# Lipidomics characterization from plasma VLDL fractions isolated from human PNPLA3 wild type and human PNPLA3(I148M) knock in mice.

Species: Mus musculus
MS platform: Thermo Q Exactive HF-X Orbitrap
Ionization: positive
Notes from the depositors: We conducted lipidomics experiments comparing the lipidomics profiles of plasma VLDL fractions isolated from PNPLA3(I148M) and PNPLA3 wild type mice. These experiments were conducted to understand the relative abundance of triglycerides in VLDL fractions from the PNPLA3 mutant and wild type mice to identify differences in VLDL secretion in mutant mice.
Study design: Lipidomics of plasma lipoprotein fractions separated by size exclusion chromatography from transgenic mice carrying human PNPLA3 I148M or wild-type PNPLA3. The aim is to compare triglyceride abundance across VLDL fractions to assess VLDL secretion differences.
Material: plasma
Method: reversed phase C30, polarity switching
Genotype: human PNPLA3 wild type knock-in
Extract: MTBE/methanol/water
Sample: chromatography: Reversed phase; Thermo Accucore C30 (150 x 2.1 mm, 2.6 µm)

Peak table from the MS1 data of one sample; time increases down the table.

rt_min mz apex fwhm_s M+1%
19.98 338.217 1.8e5 57 -
19.98 746.564 1.7e5 5 -
19.98 258.156 1.4e5 5 -
19.98 392.288 1.3e5 7 -
19.99 965.700 5.6e5 6 74
19.99 1011.813 2.4e5 4 94
19.99 236.195 2.2e5 4 -
19.99 542.427 1.9e5 27 -
19.99 856.739 1.9e5 4 -
19.99 668.618 1.8e5 28 -
19.99 564.536 1.6e5 8 -
19.99 438.228 1.5e5 10 -
19.99 531.525 1.5e5 4 -
20.01 319.172 3.6e5 94 -
20.01 877.784 2.9e5 4 -
20.01 241.129 2.7e5 64 -
20.01 293.270 2.2e5 219 -
20.01 713.656 1.7e5 58 -
20.01 217.120 1.5e5 10 -
20.01 207.149 1.5e5 10 -
20.02 279.144 1.7e5 17 -
20.02 420.332 1.6e5 22 -
20.02 969.890 1.6e5 4 -
20.02 246.120 1.6e5 14 -
20.02 281.172 1.4e5 10 -
20.04 240.171 1.9e5 184 -
20.04 283.187 1.7e5 7 -
20.04 637.625 1.7e5 15 -
20.04 297.167 1.7e5 84 -
20.04 628.500 1.7e5 10 -
20.04 483.272 1.6e5 23 -
20.04 337.160 1.6e5 5 -
20.04 669.628 1.3e5 7 -
20.05 437.193 1.8e5 14 -
20.05 229.105 1.5e5 10 -
20.05 266.196 1.5e5 6 -
20.07 325.162 2.6e5 169 -
20.07 761.672 2.0e5 17 -
20.07 665.599 1.9e5 30 -
20.07 323.182 1.6e5 9 -
20.07 432.280 1.6e5 10 -
20.07 915.684 1.4e5 5 -
20.08 452.358 2.1e5 29 -
20.08 313.198 1.6e5 9 -
20.10 310.235 4.7e5 139 -
20.10 313.117 1.9e5 242 -
20.10 294.228 1.8e5 10 -
20.10 311.144 1.7e5 6 -
20.10 255.145 1.6e5 7 -
20.10 261.196 1.4e5 6 -
20.11 299.182 4.5e5 481 -
20.11 939.777 3.5e5 6 88
20.11 1065.826 3.2e5 4 69
20.11 227.100 2.9e5 93 -
20.11 989.794 2.4e5 5 -
20.11 327.008 1.8e5 37 -
20.11 392.288 1.6e5 7 -
20.11 432.238 1.4e5 12 -
20.13 923.711 4.8e5 7 71
20.13 759.673 2.5e5 69 -
20.13 847.680 2.4e5 5 -
20.13 453.398 2.3e5 18 -
20.13 265.202 2.1e5 387 -
20.13 313.996 1.9e5 182 -
20.13 587.588 1.6e5 5 -
20.14 973.726 5.4e5 6 73
20.14 1039.809 3.3e5 4 73
20.14 634.633 2.1e5 112 -
20.14 252.145 1.4e5 12 -
20.14 261.242 1.3e5 9 -
20.15 409.198 1.8e5 10 -
20.15 297.167 1.5e5 12 -
20.15 212.176 1.5e5 8 -
20.17 223.117 3.3e5 209 -
20.17 345.188 2.3e5 358 -
20.17 421.352 1.8e5 33 -
20.17 210.099 1.6e5 22 -
20.17 209.165 1.5e5 9 -
20.18 407.334 1.5e5 4 -
20.18 331.209 1.4e5 5 -
20.20 941.701 2.9e5 10 74
20.20 889.761 2.6e5 5 -
20.20 337.234 2.1e5 117 -
20.20 267.157 2.0e5 5 -
20.20 254.161 1.7e5 84 -
20.21 244.166 3.7e5 76 -
20.21 315.177 3.4e5 375 -
20.21 797.663 3.4e5 4 -
20.21 856.740 2.8e5 10 59
20.21 415.211 2.5e5 93 -
20.21 425.366 2.4e5 237 -
20.21 237.134 2.4e5 293 -
20.21 221.101 1.9e5 15 -
20.21 321.264 1.7e5 31 -
20.23 276.119 2.9e5 432 -
20.23 226.099 2.1e5 251 -
20.23 202.143 1.8e5 15 -
20.23 213.171 1.8e5 19 -
20.24 266.173 2.9e5 118 -
20.24 219.086 1.6e5 8 -
